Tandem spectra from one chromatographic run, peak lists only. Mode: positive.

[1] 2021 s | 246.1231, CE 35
strong (>30%): 200.093 204.972 218.144 223.870 228.065
medium (5-30%): 84.029 150.066 159.157 162.090 172.032 201.072 202.052 202.833 209.850 219.099 229.188 232.004 239.182

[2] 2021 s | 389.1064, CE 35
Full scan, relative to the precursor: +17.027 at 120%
strong (>30%): 305.142 343.290 345.134 353.108 371.224
medium (5-30%): 165.117 260.112 270.202 311.157 316.135 317.245 365.991 370.197 372.131 373.696 379.438 380.244 381.235

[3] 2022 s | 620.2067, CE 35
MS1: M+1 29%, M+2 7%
strong (>30%): 254.057
medium (5-30%): 236.131
weak (<5%): 188.158 205.121 255.067

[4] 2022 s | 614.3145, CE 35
strong (>30%): 578.259 595.634 596.359
medium (5-30%): 205.107 257.183 408.789 409.926 420.412 451.983 485.221 548.296 555.237 560.510 571.444 584.336 585.884 590.920 605.324

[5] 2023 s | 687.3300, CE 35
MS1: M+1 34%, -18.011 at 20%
strong (>30%): 205.016 295.005 465.221 482.233 483.159 651.467 668.990 669.600
medium (5-30%): 285.168 443.385 522.243 525.203 537.912 642.401 643.375 645.418 649.492 678.963

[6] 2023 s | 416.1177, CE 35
strong (>30%): 254.137 397.296 398.271
medium (5-30%): 215.155 253.149 286.860 298.167 311.047 315.994 325.123 326.092 349.126 370.326 379.458 381.156 387.123 388.267 407.862

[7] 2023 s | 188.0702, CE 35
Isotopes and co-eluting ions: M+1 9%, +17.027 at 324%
strong (>30%): 146.988
medium (5-30%): 145.131 146.041
weak (<5%): 144.166 170.999

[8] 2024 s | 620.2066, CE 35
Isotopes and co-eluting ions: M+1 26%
strong (>30%): 254.031
medium (5-30%): 236.026 415.750
weak (<5%): 188.087 205.117

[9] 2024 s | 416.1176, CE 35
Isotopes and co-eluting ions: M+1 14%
strong (>30%): 254.059 397.308 398.211
medium (5-30%): 166.957 176.982 205.079 238.297 287.067 298.238 340.076 351.375 369.222 380.225 387.082 388.283 396.417 399.214 406.818

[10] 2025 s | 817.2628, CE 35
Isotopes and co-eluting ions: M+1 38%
strong (>30%): 577.197 595.190 612.971
medium (5-30%): 457.259 492.868 559.279 798.182 799.377
weak (<5%): 439.224 445.212 475.242 481.225 499.292 569.609 596.030 794.347

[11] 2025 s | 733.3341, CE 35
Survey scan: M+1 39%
strong (>30%): 205.037 206.175 511.252 529.108 564.514 689.614 705.123 706.509 715.386
medium (5-30%): 316.980 334.902 353.054 468.886 535.411 557.331 565.533 613.271 633.781

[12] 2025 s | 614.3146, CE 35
strong (>30%): 578.206 595.713 596.429
medium (5-30%): 204.936 247.086 337.161 369.398 373.381 437.977 476.224 492.802 499.446 525.370 552.841 558.465 560.363 567.988 605.240

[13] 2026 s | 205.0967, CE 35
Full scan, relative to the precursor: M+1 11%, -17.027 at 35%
strong (>30%): 188.018

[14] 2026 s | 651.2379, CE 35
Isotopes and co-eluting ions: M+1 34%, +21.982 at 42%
strong (>30%): 187.996 205.021
medium (5-30%): 633.292
weak (<5%): 189.125 206.109 447.230 483.271 510.289

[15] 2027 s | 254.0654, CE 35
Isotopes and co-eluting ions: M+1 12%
strong (>30%): 236.036
medium (5-30%): 120.920 138.966
weak (<5%): 87.963 134.045 208.051

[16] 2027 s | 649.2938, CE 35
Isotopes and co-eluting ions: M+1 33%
strong (>30%): 188.151 205.100
medium (5-30%): 348.151 510.408
weak (<5%): 341.017 370.110 465.838 472.292 486.055 502.418 520.138 525.250 573.563 604.707 605.684 630.673 631.309

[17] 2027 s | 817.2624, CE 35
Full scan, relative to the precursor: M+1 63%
strong (>30%): 577.247 595.287 613.158
medium (5-30%): 457.341 475.142 559.322 612.537 799.149
weak (<5%): 330.280 412.371 477.295 481.321 493.095 511.136 685.672 770.924 791.548 798.091

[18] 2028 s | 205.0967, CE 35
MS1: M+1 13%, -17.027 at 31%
strong (>30%): 188.024

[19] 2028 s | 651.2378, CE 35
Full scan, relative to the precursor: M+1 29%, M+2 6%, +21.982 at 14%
strong (>30%): 188.046 205.039
weak (<5%): 206.040 633.347

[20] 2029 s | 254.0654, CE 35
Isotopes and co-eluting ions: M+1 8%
strong (>30%): 236.016
medium (5-30%): 120.949 138.950
weak (<5%): 88.013 134.055 208.019

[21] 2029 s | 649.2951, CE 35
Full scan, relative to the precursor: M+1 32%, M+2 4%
strong (>30%): 205.114
medium (5-30%): 188.026 510.396
weak (<5%): 189.088 206.134 485.149 526.227 587.600 604.657 613.364 630.250 631.239

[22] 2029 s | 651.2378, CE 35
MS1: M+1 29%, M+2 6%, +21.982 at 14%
strong (>30%): 188.092 205.017

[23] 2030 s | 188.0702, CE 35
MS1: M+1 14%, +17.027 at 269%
strong (>30%): 145.966
medium (5-30%): 144.073
weak (<5%): 170.082

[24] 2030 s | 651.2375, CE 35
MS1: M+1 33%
strong (>30%): 188.045 205.037

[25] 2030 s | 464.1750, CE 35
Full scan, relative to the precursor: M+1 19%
strong (>30%): 321.042 338.944
medium (5-30%): 144.989 162.949 302.979 320.320 338.343
weak (<5%): 159.039 176.845 252.979 267.051 270.917 285.003 288.073 356.272 429.096 446.245 446.976

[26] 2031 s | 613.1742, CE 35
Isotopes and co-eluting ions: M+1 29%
strong (>30%): 577.365 595.278
medium (5-30%): 189.232 205.085 393.399 450.311 475.193 493.148 524.727 526.624 541.378 559.355 569.399 576.350 586.099 594.491 600.895 602.172

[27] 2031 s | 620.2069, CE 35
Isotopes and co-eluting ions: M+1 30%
strong (>30%): 254.082 255.118
medium (5-30%): 205.118 256.082 415.858 416.851 603.609
weak (<5%): 187.968 206.129 236.118 236.950

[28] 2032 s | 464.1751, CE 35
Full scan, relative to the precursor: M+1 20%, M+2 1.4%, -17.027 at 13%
strong (>30%): 320.895 339.046
medium (5-30%): 144.953 162.938 303.036 320.155 338.355
weak (<5%): 158.981 252.973 266.762 270.957 356.162 428.956

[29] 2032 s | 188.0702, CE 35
strong (>30%): 145.980
medium (5-30%): 144.113
weak (<5%): 169.983

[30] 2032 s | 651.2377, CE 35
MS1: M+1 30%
strong (>30%): 188.003 205.054 206.020
medium (5-30%): 189.020 449.369
weak (<5%): 207.138 484.212

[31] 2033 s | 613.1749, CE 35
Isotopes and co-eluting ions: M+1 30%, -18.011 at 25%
strong (>30%): 577.048 595.180
medium (5-30%): 450.226 559.377 594.358
weak (<5%): 188.035 205.116 256.212 346.315 451.268 475.156 498.299 512.177 526.754 546.666 568.446 577.901 582.180

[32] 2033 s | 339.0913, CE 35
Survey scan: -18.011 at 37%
strong (>30%): 162.887 321.101
medium (5-30%): 159.022 176.832 205.156 255.288 267.322 285.080 291.230 293.223 295.345 303.005
weak (<5%): 145.184 253.247 278.937 292.164 298.047 322.051

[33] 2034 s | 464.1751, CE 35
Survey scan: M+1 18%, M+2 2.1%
strong (>30%): 320.866 338.868
medium (5-30%): 144.910 162.841 302.943 321.924 339.894 446.430
weak (<5%): 163.933 252.935 266.848 270.824 284.923 288.161 319.744 356.123 429.105 447.147

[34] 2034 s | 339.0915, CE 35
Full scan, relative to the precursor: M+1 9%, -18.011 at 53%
strong (>30%): 321.028
medium (5-30%): 159.019 163.033 204.995 293.278 303.111 320.276
weak (<5%): 176.999 251.286 261.185 275.021 284.911 291.082 295.217 307.219

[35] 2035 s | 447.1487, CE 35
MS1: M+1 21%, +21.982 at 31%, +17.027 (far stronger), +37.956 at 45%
strong (>30%): 188.186 205.063 357.019 403.266 428.161 429.272 437.651
medium (5-30%): 251.293 279.830 299.199 318.135 358.867 371.273 372.229 385.235 402.465 410.281 412.258

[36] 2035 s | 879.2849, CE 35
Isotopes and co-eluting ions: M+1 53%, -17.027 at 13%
strong (>30%): 622.684 740.224 754.670 817.788 843.077 853.950 854.727 860.713 861.477
medium (5-30%): 416.420 555.844 578.102 628.558 746.070 771.854 797.162 808.189 850.081

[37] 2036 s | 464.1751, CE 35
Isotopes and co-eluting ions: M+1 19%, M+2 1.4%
strong (>30%): 320.925 321.918 339.036
medium (5-30%): 145.005 162.894 302.815 320.312 340.061 446.742
weak (<5%): 158.977 164.009 266.865 270.858 288.153 303.857 356.152 428.952 447.728

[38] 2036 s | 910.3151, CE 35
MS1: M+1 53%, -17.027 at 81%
strong (>30%): 269.842 431.245 704.564 736.362 764.308 777.794 780.455 807.459
medium (5-30%): 281.072 315.214 325.897 339.371 342.120 542.389 563.875 731.594 748.524 793.856

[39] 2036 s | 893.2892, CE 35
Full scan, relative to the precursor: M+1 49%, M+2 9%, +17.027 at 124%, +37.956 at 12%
strong (>30%): 549.006 849.205 875.966 881.360
medium (5-30%): 326.869 443.111 478.101 584.805 621.565 689.457 697.406 707.440 713.452 729.662 764.591 834.932
weak (<5%): 583.438

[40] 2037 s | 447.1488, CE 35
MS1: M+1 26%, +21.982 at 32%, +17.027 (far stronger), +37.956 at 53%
strong (>30%): 339.119 385.157 403.146 428.220 429.293
medium (5-30%): 205.056 284.009 313.204 318.243 356.933 358.249 361.024 368.944 372.038 373.929 383.424 401.309 423.173

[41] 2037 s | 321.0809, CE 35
strong (>30%): 144.873 162.926 302.998
medium (5-30%): 96.896 127.032 158.994 177.070 243.090 275.188 285.029 291.302 302.335 312.267
weak (<5%): 108.974 118.987 179.892 261.116 303.757

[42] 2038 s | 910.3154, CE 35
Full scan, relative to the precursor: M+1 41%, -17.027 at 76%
strong (>30%): 267.232 455.730 670.484 674.314 840.894 883.804 891.580
medium (5-30%): 328.972 430.265 659.675 680.534 706.755 719.352 778.464 780.453 789.026 829.454 892.218

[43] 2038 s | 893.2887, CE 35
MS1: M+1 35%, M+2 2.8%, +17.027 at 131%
strong (>30%): 432.506 497.031 504.206 505.214 512.296 523.252 602.364 622.981 689.498 717.380 725.639 752.636 875.622
medium (5-30%): 328.259 339.287 540.456 569.082

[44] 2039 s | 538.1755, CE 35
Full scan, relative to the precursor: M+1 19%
strong (>30%): 207.105 231.138 249.084 261.068 345.124 352.989 484.964
medium (5-30%): 237.130 285.085 302.935 327.067 334.881 363.021 388.761 406.012 431.166 467.096 529.124

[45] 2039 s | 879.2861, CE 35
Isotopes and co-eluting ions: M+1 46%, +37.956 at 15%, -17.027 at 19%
strong (>30%): 854.085 860.795 866.889
medium (5-30%): 456.245 476.822 574.128 592.730 626.021 645.232 722.506 735.414 747.077 780.794 786.997 834.667 835.502 858.084 862.697

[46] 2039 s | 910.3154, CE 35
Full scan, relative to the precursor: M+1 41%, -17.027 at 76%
strong (>30%): 532.515 771.305 794.749 866.518 878.661 892.261 893.727 894.556
medium (5-30%): 436.303 554.341 572.496 825.049 867.492

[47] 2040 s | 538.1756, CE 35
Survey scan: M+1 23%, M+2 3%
strong (>30%): 249.053 261.162 285.039 345.061 353.115
medium (5-30%): 165.096 189.029 207.090 231.096 237.022 243.098 303.228 327.287 363.163 380.969 406.126 449.047 485.135

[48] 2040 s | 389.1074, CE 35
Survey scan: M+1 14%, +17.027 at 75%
strong (>30%): 353.150 371.207
medium (5-30%): 139.184 152.943 207.103 241.892 255.180 301.203 305.242 328.909 332.205 343.327 345.160 348.102 361.442 370.358 377.401 380.791

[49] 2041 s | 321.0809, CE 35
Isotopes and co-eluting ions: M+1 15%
strong (>30%): 144.958 162.933 303.328 312.113
medium (5-30%): 126.991 155.923 159.151 231.183 240.088 242.957 260.263 275.117 277.130 285.133 291.284 293.154 298.211 312.805

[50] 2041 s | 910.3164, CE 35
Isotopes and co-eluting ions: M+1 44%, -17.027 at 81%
strong (>30%): 269.112 334.872 368.983 465.399 522.881 587.157 725.982 749.247 779.107 782.329 789.772 821.194 849.694 882.531
medium (5-30%): 478.208 531.517 643.462 781.660

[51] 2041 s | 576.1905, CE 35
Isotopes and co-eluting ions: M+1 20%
strong (>30%): 320.669 338.782 467.225 467.930 557.393 558.333
medium (5-30%): 305.886 311.288 399.972 428.322 443.325 444.269 446.447 455.073 502.821 540.175 540.884 547.400

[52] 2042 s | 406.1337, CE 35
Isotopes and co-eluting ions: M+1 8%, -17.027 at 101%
strong (>30%): 188.970 207.095 249.142 353.047
medium (5-30%): 165.061 231.165 248.137 266.117 317.153 335.058 388.338 389.051 396.904
weak (<5%): 133.021 245.251 361.232 370.938 390.223

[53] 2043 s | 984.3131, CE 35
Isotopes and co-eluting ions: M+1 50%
strong (>30%): 504.301 537.104 582.197 651.173 688.606 766.056 859.213 922.221 948.365 966.799
medium (5-30%): 540.496 633.922 713.528 740.351

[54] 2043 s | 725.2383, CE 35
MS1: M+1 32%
strong (>30%): 205.080
medium (5-30%): 469.771 479.194 524.327 549.016 569.627 595.392 606.577 617.123 635.344 663.676 670.927 678.808 681.441 688.591 705.056 706.786 715.795

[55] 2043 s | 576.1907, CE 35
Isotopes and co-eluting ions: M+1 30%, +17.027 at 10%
strong (>30%): 320.664 467.436 468.113 558.054
medium (5-30%): 305.809 339.058 399.817 414.229 425.329 428.350 442.439 444.482 446.045 447.168 460.117 539.556 541.598 557.015

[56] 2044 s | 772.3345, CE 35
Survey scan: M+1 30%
strong (>30%): 524.295 542.379
medium (5-30%): 411.204 441.303 496.215 514.419 754.378
weak (<5%): 231.095 556.305 582.352 600.492 736.319 753.463

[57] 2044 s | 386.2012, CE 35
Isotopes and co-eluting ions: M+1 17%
strong (>30%): 295.070
medium (5-30%): 114.985 163.040 236.930 294.360 369.102 377.015
weak (<5%): 206.030 206.948 296.920 300.225 320.098 328.398 340.279 342.161 350.110 357.650 358.284

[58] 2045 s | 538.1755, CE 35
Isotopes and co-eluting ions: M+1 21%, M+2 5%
strong (>30%): 207.048 231.147 249.006 249.972 262.126 285.019 345.078 346.090 352.973 354.136 364.086 485.927
medium (5-30%): 328.117 358.940 359.950 381.185 450.179 520.711

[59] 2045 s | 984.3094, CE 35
strong (>30%): 701.342 767.659 835.971 927.313 962.773 966.459
medium (5-30%): 488.211 605.448 702.475 852.422 947.442

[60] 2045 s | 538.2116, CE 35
strong (>30%): 207.114 231.108 249.066 261.141 284.949 345.046 353.077 359.013 485.114
medium (5-30%): 189.003 237.059 303.059 313.094 327.167 362.963 381.023 406.013 449.182

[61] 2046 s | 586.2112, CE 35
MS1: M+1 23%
strong (>30%): 359.142 371.154 389.028
medium (5-30%): 353.088 387.989 423.993 567.926
weak (<5%): 205.041 335.240 341.276 454.450

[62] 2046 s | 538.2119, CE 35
strong (>30%): 207.091 231.124 249.022 261.066 285.031 327.167 345.070 353.016 358.979 362.966
medium (5-30%): 236.984 302.765 313.088 388.867 406.067 431.192 449.178 485.131

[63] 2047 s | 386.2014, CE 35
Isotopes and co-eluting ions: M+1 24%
strong (>30%): 258.770 295.102 368.301 369.037
medium (5-30%): 115.023 144.842 206.762 236.977 241.172 254.305 342.394 377.191
weak (<5%): 132.835 150.125 224.026 298.287 307.145 328.145

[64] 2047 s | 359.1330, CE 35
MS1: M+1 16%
strong (>30%): 313.064 341.184
medium (5-30%): 151.090 152.939 161.119 169.012 181.105 295.058 323.058
weak (<5%): 197.078 255.109 281.318 294.021 297.062 311.222 314.826 329.284 350.201

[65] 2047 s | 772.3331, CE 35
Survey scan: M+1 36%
strong (>30%): 524.163 542.335
medium (5-30%): 411.326 441.310 496.228 514.264 753.665 754.441
weak (<5%): 231.068 400.080 639.383 736.299

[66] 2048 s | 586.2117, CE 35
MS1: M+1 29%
strong (>30%): 359.128 371.100 388.949
medium (5-30%): 353.190 388.091 568.495 576.636
weak (<5%): 177.067 211.063 310.810 418.126 423.873 503.092

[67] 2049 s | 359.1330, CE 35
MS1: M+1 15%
strong (>30%): 312.988
medium (5-30%): 151.043 168.986 341.318
weak (<5%): 153.117 160.999 181.007 181.994 294.895 323.267 329.256 350.088

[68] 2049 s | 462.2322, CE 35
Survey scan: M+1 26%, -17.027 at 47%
strong (>30%): 265.101 300.196 426.236 427.138 444.414
medium (5-30%): 247.074 255.117 282.113 316.149 379.727 381.089 388.742 401.337 408.900 415.910 442.250 445.130 452.936

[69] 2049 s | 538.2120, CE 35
strong (>30%): 314.136 346.051 358.904 359.932
medium (5-30%): 207.119 231.066 232.087 249.061 250.084 286.143 303.951 313.080 328.144 344.958 354.091 450.202 485.732 521.426

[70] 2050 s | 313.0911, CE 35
strong (>30%): 151.000 295.103
medium (5-30%): 169.117

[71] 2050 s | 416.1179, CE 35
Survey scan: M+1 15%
strong (>30%): 254.026 255.076 398.320 399.283
medium (5-30%): 150.110 269.222 278.321 287.229 302.234 329.323 341.301 345.946 363.265 372.338 373.061 381.052 407.320 408.070

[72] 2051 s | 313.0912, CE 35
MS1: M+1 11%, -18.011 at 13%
strong (>30%): 150.989 295.151
medium (5-30%): 169.077

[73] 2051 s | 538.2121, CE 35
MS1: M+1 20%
strong (>30%): 358.693 359.833
medium (5-30%): 207.101 208.150 250.203 303.217 313.060 314.095 345.116 346.199 353.000 354.151 362.937 363.970 389.900 450.133 520.337 521.376

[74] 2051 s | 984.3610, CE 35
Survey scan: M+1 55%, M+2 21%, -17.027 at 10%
strong (>30%): 503.467 736.220 951.625 982.052
medium (5-30%): 336.259 549.355 551.353 689.687 922.542 940.641 966.853

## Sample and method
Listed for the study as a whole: Petroselinum crispum, blank sample
Instrument: LTQ-FT (Thermo Fisher Scientific)
Sample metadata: organism: Petroselinum crispum; treatment: cultivation shelf grown; cultivar: Paramount; tissue: root
Data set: LC-MS analysis of parsley
